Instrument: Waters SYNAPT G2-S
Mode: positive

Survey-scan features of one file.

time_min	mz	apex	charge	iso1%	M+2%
1.52	151.061	2.0e3	-	-	-
1.52	550.625	1.9e3	1	40	-
1.52	143.081	1.8e3	-	-	-
1.53	268.299	1.8e3	-	-	-
1.55	144.080	5.6e3	-	-	-
1.55	194.190	3.5e3	1	20	-
1.55	334.336	3.2e3	-	-	-
1.59	610.181	3.4e3	-	-	-
1.60	130.065	3.6e3	1	14	-
1.60	240.268	2.6e3	1	25	-
1.62	139.050	6.9e3	-	-	-
1.62	210.184	2.8e3	1	17	-
1.72	175.126	5.0e3	-	-	-
1.84	136.048	1.8e3	-	-	-
1.92	495.042	3.3e3	-	-	-
1.93	184.063	2.7e3	1	22	-
1.99	114.066	6.6e4	1	5	-
1.99	227.124	1.8e3	-	-	-
2.00	130.122	1.6e4	1	9	-
2.00	112.112	3.5e3	1	8	-
2.07	479.069	4.2e3	1	24	-
2.07	383.111	3.4e3	-	-	-
2.09	121.064	1.8e3	-	-	-
2.11	112.050	5.6e3	1	7	-
2.11	258.108	2.5e3	1	28	-
2.11	336.069	1.8e3	1	14	-
2.12	167.074	2.9e3	-	-	-
2.12	166.086	2.0e3	-	-	-
2.14	457.087	1.2e4	1	21	10
2.14	190.049	4.8e3	1	19	-
2.14	144.044	1.9e3	1	16	-
2.16	149.045	3.0e3	-	-	-
2.19	166.072	4.4e4	-	-	-
2.19	441.113	7.1e3	1	25	-
2.19	243.101	6.7e3	-	-	-
2.19	436.158	5.9e3	-	-	-
2.19	269.074	2.7e3	1	15	-
2.19	611.181	2.1e3	-	-	-
2.20	121.039	2.2e3	-	-	-
2.22	275.109	2.0e3	-	-	-
2.24	146.117	2.4e3	-	-	-
2.24	180.101	2.2e3	1	19	-
2.24	273.075	1.8e3	1	19	-
2.37	200.127	4.0e3	1	13	-
2.51	684.199	7.4e3	-	-	-
2.51	686.198	3.8e3	1	46	20
2.52	758.217	7.9e3	1	64	59
2.52	685.200	5.3e3	-	-	-
2.52	832.237	5.0e3	1	84	66
2.57	279.133	2.0e3	1	20	-
2.59	130.122	8.7e3	1	8	-
2.59	112.112	4.1e3	1	8	-
2.59	447.089	3.6e3	1	24	8
2.59	118.065	1.8e3	1	11	-
2.61	271.059	3.9e3	1	15	-
2.63	334.120	2.5e3	1	17	-
2.64	176.077	2.4e3	-	-	-
2.66	159.051	3.1e3	-	-	-
2.79	150.091	3.6e3	-	-	-
2.79	130.064	2.3e3	1	14	-
2.79	338.049	2.2e3	-	-	-
2.84	446.051	3.3e3	-	-	-
2.84	499.054	2.8e3	1	23	66
2.84	444.054	2.1e3	-	-	-
2.84	340.046	1.8e3	-	-	-
2.88	497.057	1.8e3	1	35	-
2.91	448.048	1.8e3	-	-	-
2.96	138.054	5.2e3	-	-	-
2.99	160.133	3.3e3	1	9	-
3.06	257.080	1.8e3	1	21	-
3.08	147.044	1.8e3	-	-	-
3.09	150.077	3.6e3	1	15	-
3.09	279.133	2.5e3	1	15	-
3.09	126.054	1.9e3	-	-	-
3.09	146.117	1.7e3	-	-	-
3.11	149.107	3.6e3	1	15	-
3.11	124.075	2.5e3	-	-	-
3.16	232.154	2.0e3	-	-	-
3.20	280.164	3.5e3	1	18	-
3.21	319.125	4.0e3	1	17	-
3.21	335.099	2.4e3	1	26	-
3.26	257.078	2.0e3	-	-	-
3.31	116.107	1.7e4	1	8	-
3.31	477.224	5.7e3	1	20	-
3.40	306.963	2.4e3	-	-	-
3.41	266.138	3.3e3	-	-	-
3.41	374.252	2.1e3	1	24	-
3.45	146.117	2.7e3	1	12	-
3.45	322.937	2.2e3	-	-	-
3.47	189.051	2.7e3	-	-	-
3.48	269.008	1.9e3	-	-	-
3.50	243.101	2.2e3	-	-	-
3.50	436.158	2.0e3	1	29	-
3.80	150.077	5.1e3	1	6	-
3.82	282.119	4.2e3	1	17	-
3.82	132.101	4.1e3	1	15	-
3.87	165.102	2.0e4	1	11	-
3.88	206.044	4.7e3	-	-	-
3.94	110.060	3.0e3	1	11	-
3.95	158.117	2.5e5	1	7	-
